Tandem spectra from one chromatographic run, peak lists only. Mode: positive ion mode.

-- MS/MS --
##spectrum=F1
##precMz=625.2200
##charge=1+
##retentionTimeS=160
mz, rel. int.
625.220, 319
428.146, 78
356.020, 59
313.037, 55
206.050, 78
205.047, 715
175.037, 999

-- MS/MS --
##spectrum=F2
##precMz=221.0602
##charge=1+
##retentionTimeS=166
mz, rel. int.
198.044, 60
193.038, 308
176.031, 53
175.075, 30
175.028, 999
157.017, 215
139.006, 20
56.965, 120

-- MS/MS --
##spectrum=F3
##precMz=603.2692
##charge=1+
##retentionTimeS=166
mz, rel. int.
416.167, 192
415.164, 920
264.084, 38
263.080, 409
246.073, 89
245.070, 999
227.059, 209

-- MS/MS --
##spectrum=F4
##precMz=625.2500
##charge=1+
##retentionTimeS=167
mz, rel. int.
438.150, 207
437.146, 850
429.154, 34
415.163, 80
268.055, 81
267.051, 999
263.080, 72
249.041, 462
245.069, 166
211.094, 228
206.051, 62
205.047, 984
175.037, 178
167.070, 87

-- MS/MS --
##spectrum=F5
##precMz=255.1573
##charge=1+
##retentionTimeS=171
mz, rel. int.
255.157, 999
237.148, 529
219.138, 478
195.138, 511
191.143, 517
177.127, 449
151.112, 363
123.117, 380
113.023, 524
107.086, 377
93.070, 488
81.070, 840
69.070, 440
67.055, 492

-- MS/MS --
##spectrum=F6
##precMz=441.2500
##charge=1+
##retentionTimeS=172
mz, rel. int.
441.247, 140
309.096, 358
165.055, 23
147.044, 999
127.039, 24

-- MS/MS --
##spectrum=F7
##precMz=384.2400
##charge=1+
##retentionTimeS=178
mz, rel. int.
331.190, 73
292.162, 106
291.159, 527
285.185, 56
248.088, 57
247.085, 320
245.154, 55
230.078, 127
229.075, 999
227.144, 48
211.064, 89
167.107, 129
137.060, 65
107.086, 85

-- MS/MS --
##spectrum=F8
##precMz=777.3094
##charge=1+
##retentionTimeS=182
mz, rel. int.
777.310, 98
397.163, 154
384.154, 23
356.122, 53
337.072, 60
309.077, 31
220.071, 32
219.063, 37
204.076, 39
176.041, 36
175.037, 515
160.045, 63
159.042, 999
137.060, 53

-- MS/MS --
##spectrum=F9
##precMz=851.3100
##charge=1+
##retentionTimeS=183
mz, rel. int.
471.163, 126
442.153, 36
441.153, 45
401.124, 136
218.055, 31
206.051, 115
205.047, 999
181.049, 49
175.037, 393
167.070, 64
153.813, 25
137.060, 59
80.003, 21
72.052, 22

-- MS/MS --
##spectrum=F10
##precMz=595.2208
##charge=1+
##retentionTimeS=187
mz, rel. int.
417.153, 296
416.146, 689
415.138, 121
398.136, 119
385.128, 164
334.066, 209
333.063, 277
284.154, 149
283.152, 175
235.097, 113
181.050, 999
167.070, 432
165.055, 120
107.049, 121

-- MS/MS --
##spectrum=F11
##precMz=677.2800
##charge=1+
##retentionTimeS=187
mz, rel. int.
368.211, 179
367.209, 999
366.196, 51
365.194, 42
334.066, 47
333.063, 233
235.096, 153
209.081, 23
181.050, 129
167.071, 41
161.060, 20
137.060, 66

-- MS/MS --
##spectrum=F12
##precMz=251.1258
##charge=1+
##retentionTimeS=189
mz, rel. int.
251.126, 999
233.154, 79
163.112, 112
145.102, 84
131.086, 73
107.086, 65
107.049, 88
105.070, 66
95.086, 77
95.049, 70
93.070, 72
81.070, 104
81.034, 112
67.055, 71

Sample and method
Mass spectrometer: Q Exactive
Study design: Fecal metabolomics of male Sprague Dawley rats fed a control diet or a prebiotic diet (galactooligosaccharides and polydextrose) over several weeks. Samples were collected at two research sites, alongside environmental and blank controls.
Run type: medium control
Material: bedding
Title: ONR RatStudy
